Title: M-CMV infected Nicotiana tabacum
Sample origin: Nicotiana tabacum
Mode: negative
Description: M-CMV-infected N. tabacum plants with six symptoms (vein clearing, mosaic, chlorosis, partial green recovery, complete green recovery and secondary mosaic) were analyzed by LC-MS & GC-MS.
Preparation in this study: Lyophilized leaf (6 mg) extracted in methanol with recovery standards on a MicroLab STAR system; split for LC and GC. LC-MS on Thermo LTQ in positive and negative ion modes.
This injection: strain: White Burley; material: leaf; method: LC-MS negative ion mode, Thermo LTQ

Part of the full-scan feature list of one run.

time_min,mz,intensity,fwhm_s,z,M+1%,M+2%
5.86,368.7,2.3e3,3,-,-,-
5.86,961.0,2.1e3,3,-,-,-
5.86,857.2,1.7e3,3,-,-,-
5.86,335.5,1.7e3,7,-,-,-
5.86,221.2,1.5e3,2,-,-,-
5.86,949.7,1.5e3,3,-,-,-
5.86,209.3,1.4e3,3,-,-,-
5.86,534.6,1.0e3,6,-,-,-
5.86,374.6,5.4e3,4,-,-,-
5.86,782.9,4.2e3,3,-,-,-
5.86,309.5,4.1e3,4,-,-,-
5.86,491.4,4.1e3,2,-,-,-
5.86,353.4,4.0e3,4,-,-,-
5.86,654.1,3.8e3,2,-,-,-
5.86,385.5,3.6e3,4,-,-,-
5.86,685.6,3.5e3,10,-,-,-
5.86,851.8,3.3e3,6,-,-,-
5.86,265.3,3.2e3,4,-,-,-
5.86,983.8,2.6e3,2,-,-,-
5.86,521.7,2.4e3,3,-,-,-
5.86,226.3,2.4e3,19,-,-,-
5.86,211.2,2.0e3,8,-,-,-
5.86,470.7,2.0e3,2,-,-,-
5.86,922.6,1.5e3,5,-,-,-
5.86,154.1,1.3e3,13,-,-,-
5.87,773.2,5.5e3,5,-,-,-
5.87,425.6,4.8e3,3,-,-,-
5.87,691.3,4.7e3,5,-,-,-
5.87,827.8,4.7e3,3,-,-,-
5.87,711.3,4.2e3,2,-,-,-
5.87,701.1,4.0e3,6,-,-,-
5.87,640.0,3.5e3,4,-,-,-
5.87,695.8,3.4e3,2,-,-,-
5.87,705.5,3.3e3,3,-,-,-
5.87,657.0,2.7e3,4,-,-,-
5.87,782.6,2.6e3,8,-,-,-
5.87,822.5,2.2e3,5,-,-,-
5.87,693.6,2.1e3,2,-,-,-
5.87,657.8,2.0e3,6,-,-,-
5.87,707.5,1.9e3,8,-,-,-
